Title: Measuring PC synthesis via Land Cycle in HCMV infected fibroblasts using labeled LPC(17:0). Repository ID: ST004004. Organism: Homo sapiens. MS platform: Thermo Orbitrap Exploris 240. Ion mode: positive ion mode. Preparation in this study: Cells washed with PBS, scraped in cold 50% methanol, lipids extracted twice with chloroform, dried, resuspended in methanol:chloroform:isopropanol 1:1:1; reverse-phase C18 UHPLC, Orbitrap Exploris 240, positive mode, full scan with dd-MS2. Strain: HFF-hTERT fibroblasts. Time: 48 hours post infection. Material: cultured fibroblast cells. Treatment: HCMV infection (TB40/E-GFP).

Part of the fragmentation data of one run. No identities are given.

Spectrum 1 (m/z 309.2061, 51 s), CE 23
309.204 [982]  276.111 [914]  219.204 [996]  90.977 [911]  88.978 [861]  53.011 [999]

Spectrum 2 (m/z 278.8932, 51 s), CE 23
226.250 [999]  207.932 [888]  116.958 [783]  106.979 [809]  85.090 [880]  80.948 [949]  73.016 [776]

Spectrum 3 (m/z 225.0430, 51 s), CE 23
225.042 [999]  151.866 [290]  116.081 [286]  90.006 [322]

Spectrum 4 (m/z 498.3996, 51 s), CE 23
338.014 [900]  172.818 [904]  93.087 [892]  74.011 [999]

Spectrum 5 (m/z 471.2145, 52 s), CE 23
471.212 [999]  444.479 [247]  437.860 [243]  362.137 [225]  360.135 [208]  287.193 [208]

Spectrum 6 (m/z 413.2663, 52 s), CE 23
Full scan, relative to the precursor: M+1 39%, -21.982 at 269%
413.265 [999]  228.942 [150]  220.171 [132]  105.282 [131]  94.553 [118]  88.649 [127]  84.367 [112]  71.485 [131]  60.182 [120]  55.670 [112]

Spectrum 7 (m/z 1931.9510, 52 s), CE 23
1008.726 [729]  897.512 [834]  893.076 [834]  655.824 [666]  572.380 [710]  226.457 [734]  207.940 [772]  202.089 [999]  199.775 [744]

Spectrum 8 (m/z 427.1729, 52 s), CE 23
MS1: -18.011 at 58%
427.171 [999]  421.023 [182]  336.802 [152]  254.074 [218]  243.037 [176]  226.982 [147]  181.788 [167]  152.070 [151]  147.922 [163]  129.074 [193]

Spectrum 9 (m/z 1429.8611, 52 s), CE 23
1265.880 [999]  1004.485 [971]  705.058 [952]  610.249 [974]  430.854 [894]  393.088 [901]  224.813 [875]

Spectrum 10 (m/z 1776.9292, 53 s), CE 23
1057.012 [985]  622.321 [999]  353.169 [962]  254.100 [858]  174.843 [820]  162.273 [797]  153.531 [881]

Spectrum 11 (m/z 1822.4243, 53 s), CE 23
1475.171 [999]  806.512 [850]  637.387 [938]  462.678 [881]  221.368 [871]  208.775 [835]  175.193 [900]

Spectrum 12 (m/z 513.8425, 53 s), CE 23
205.901 [936]  145.279 [853]  113.223 [800]  101.610 [999]  85.730 [799]  82.256 [918]  77.936 [812]

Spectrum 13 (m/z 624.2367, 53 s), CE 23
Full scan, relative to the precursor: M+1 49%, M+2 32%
440.978 [758]  416.505 [999]  369.121 [895]  239.095 [837]  196.062 [849]  165.072 [931]

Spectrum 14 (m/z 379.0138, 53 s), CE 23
306.116 [899]  249.930 [903]  122.619 [951]  92.800 [999]  74.138 [932]  70.574 [863]  60.300 [862]  57.026 [900]  55.342 [979]  53.617 [905]

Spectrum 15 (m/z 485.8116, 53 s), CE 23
355.734 [876]  136.121 [999]  100.128 [735]  84.003 [752]

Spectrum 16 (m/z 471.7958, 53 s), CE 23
331.695 [911]  301.108 [896]  273.082 [999]  173.108 [941]  115.925 [883]  84.956 [837]  64.094 [794]  51.065 [905]

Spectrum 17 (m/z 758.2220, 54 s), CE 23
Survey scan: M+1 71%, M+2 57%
503.108 [437]  429.088 [568]  415.036 [453]  359.029 [416]  355.070 [359]  299.062 [999]  281.051 [265]  239.095 [181]  221.085 [141]  149.045 [113]

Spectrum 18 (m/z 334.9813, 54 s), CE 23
205.024 [999]  128.991 [555]  125.645 [564]  87.734 [486]  84.605 [733]  61.904 [538]  56.480 [480]

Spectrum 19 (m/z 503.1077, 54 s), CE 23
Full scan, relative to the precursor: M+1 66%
415.036 [636]  386.710 [243]  370.158 [281]  299.062 [999]  281.053 [335]  245.106 [194]  239.095 [221]  177.901 [220]  122.013 [210]  109.993 [211]

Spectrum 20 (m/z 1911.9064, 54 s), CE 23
1653.679 [999]  1502.479 [944]  394.839 [809]  314.721 [886]  280.924 [849]  244.059 [822]  177.769 [796]  167.199 [828]  151.107 [793]

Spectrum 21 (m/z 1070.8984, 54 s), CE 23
957.882 [899]  682.790 [949]  493.341 [800]  377.772 [822]  158.038 [802]  137.940 [999]

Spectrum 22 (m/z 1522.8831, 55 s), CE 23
1500.895 [999]  1193.293 [941]  337.945 [927]

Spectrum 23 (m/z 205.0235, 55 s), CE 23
205.023 [999]  94.920 [110]  88.978 [217]  61.909 [110]

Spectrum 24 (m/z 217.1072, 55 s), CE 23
217.107 [999]  155.071 [213]

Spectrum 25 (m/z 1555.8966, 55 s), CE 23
1058.526 [987]  473.824 [906]  292.991 [848]  290.071 [999]  259.168 [855]  244.471 [969]  236.592 [817]  202.066 [990]

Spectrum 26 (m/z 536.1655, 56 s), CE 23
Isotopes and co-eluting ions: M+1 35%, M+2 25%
531.906 [291]  503.108 [318]  415.035 [319]  362.341 [292]  321.222 [261]  299.061 [999]  281.051 [275]  262.190 [264]  96.915 [249]  80.934 [265]

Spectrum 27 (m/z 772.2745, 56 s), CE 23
706.432 [891]  623.840 [786]  607.852 [822]  544.361 [999]  464.886 [780]  462.219 [827]  356.418 [897]  239.095 [809]  173.135 [876]  113.866 [842]

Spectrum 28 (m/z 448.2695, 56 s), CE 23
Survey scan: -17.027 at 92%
416.347 [840]  415.837 [948]  180.925 [824]  63.917 [902]  57.984 [839]  55.977 [809]  53.897 [999]

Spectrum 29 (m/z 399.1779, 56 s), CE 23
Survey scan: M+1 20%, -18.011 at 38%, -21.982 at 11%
399.177 [999]  375.221 [20]  375.134 [22]  368.967 [22]  368.005 [22]  236.935 [25]  162.857 [24]  147.001 [22]  105.977 [22]  51.903 [23]

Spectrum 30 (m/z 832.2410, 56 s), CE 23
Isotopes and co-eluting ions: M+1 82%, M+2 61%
789.868 [92]  429.087 [129]  415.036 [134]  413.904 [91]  355.092 [100]  355.070 [999]  299.061 [267]  281.052 [181]  239.094 [108]  221.085 [196]

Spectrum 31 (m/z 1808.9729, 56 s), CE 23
1200.330 [842]  634.484 [907]  513.740 [890]  308.580 [999]  194.968 [775]  160.253 [807]

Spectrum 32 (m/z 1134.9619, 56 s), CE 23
685.576 [999]  385.980 [867]  199.195 [837]  182.351 [962]  135.785 [864]

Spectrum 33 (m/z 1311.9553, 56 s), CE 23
821.299 [815]  407.780 [920]  398.394 [999]  224.852 [826]  223.072 [836]

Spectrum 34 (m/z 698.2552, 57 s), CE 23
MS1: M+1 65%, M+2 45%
442.092 [372]  424.913 [447]  369.122 [567]  362.229 [355]  308.805 [413]  295.104 [758]  239.095 [999]  225.042 [423]  221.085 [415]  149.045 [414]

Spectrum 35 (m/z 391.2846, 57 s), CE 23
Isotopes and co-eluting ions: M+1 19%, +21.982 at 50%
273.215 [950]  205.111 [999]  203.070 [998]  136.096 [956]  59.999 [778]

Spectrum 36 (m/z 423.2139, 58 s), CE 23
423.214 [999]  415.862 [103]  407.096 [84]  328.320 [99]  88.093 [89]  75.890 [99]

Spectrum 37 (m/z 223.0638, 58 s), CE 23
223.064 [999]  216.844 [108]  190.966 [107]  158.867 [115]  134.075 [115]

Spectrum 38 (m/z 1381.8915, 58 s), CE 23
1255.008 [999]  759.463 [928]  709.269 [867]  160.018 [858]

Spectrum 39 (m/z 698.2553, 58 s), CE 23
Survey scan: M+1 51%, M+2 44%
613.446 [999]  584.776 [854]  407.466 [947]  304.935 [845]  187.121 [839]  111.069 [791]  99.095 [926]

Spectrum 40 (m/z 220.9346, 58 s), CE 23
192.075 [228]  140.119 [187]  112.142 [198]  90.976 [999]  88.978 [252]  61.007 [216]  60.070 [217]

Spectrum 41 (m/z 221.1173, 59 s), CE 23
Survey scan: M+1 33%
221.117 [999]  195.110 [57]  144.904 [65]  106.908 [59]  90.977 [304]  87.867 [51]

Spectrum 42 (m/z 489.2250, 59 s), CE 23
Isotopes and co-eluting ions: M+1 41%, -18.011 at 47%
489.226 [999]  233.278 [68]  216.836 [75]  202.066 [106]  159.171 [74]

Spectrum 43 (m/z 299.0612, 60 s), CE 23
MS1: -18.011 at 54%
299.062 [983]  141.025 [973]  108.576 [933]  96.450 [859]  84.830 [784]  60.149 [999]

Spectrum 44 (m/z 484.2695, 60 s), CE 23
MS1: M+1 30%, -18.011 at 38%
484.275 [999]  397.332 [911]  103.112 [765]  70.908 [780]

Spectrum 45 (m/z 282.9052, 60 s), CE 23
167.174 [967]  90.152 [958]  81.229 [999]  68.555 [973]  67.312 [929]  65.188 [884]  54.319 [963]

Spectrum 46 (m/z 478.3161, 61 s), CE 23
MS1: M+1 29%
377.152 [833]  291.046 [788]  263.268 [707]  124.936 [750]  102.082 [714]  88.978 [999]

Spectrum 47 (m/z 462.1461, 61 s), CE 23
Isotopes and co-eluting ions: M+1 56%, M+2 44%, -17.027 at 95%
439.727 [763]  202.066 [999]  122.832 [622]  116.842 [692]  86.057 [634]  65.063 [698]

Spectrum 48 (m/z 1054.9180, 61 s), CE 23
918.625 [903]  624.672 [999]  442.461 [881]  309.959 [821]  217.992 [903]  113.908 [799]

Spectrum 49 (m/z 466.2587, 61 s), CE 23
462.082 [999]  272.556 [723]  200.715 [837]  169.006 [904]  107.800 [734]  107.709 [733]  106.310 [693]  102.698 [779]  79.378 [769]  52.036 [821]

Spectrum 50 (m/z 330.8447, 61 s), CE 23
260.383 [796]  254.088 [778]  252.142 [908]  251.384 [827]  139.695 [964]  135.293 [881]  126.261 [841]  109.361 [794]  68.141 [999]  60.435 [806]

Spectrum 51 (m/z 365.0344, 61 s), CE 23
322.041 [999]  136.033 [749]  104.121 [972]  62.898 [793]

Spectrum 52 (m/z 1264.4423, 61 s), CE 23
442.125 [826]  199.731 [999]  161.741 [750]  152.391 [723]

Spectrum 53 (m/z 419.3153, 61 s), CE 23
350.893 [999]  216.716 [941]  199.523 [958]  115.874 [872]  78.698 [921]  68.238 [953]  64.054 [832]  58.773 [982]  57.817 [819]  55.767 [904]

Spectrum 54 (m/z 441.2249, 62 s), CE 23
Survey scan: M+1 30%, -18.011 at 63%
441.224 [999]  428.480 [53]  344.943 [44]  338.035 [48]  297.757 [48]  268.110 [56]  160.150 [48]  131.049 [46]  82.978 [53]

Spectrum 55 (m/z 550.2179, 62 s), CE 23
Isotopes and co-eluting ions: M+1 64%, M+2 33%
372.158 [920]  215.347 [752]  109.275 [892]  105.479 [766]  98.959 [999]  75.455 [783]  63.728 [722]  58.232 [694]

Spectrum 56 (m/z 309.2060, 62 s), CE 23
278.208 [805]  258.322 [752]  169.228 [859]  156.285 [952]  125.607 [999]  114.710 [854]  99.153 [819]  73.446 [865]  71.252 [968]  51.950 [800]

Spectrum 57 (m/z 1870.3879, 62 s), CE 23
1451.882 [888]  1381.294 [864]  1084.027 [999]  939.509 [859]  288.477 [804]  205.638 [969]  203.071 [837]  193.559 [885]  183.818 [716]  151.778 [742]

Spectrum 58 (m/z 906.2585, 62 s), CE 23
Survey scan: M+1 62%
708.699 [491]  435.024 [478]  429.090 [999]  364.725 [413]  355.070 [617]  339.415 [489]  239.097 [497]  216.874 [437]

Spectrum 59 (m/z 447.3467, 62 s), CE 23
429.149 [999]  381.946 [586]  313.127 [635]  281.262 [798]  211.176 [686]  186.180 [587]  149.997 [566]  66.998 [555]

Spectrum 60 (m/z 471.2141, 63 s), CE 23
471.213 [999]  401.659 [288]  349.774 [213]  221.971 [262]  204.774 [227]  148.155 [229]  107.880 [198]  103.929 [231]  76.110 [226]
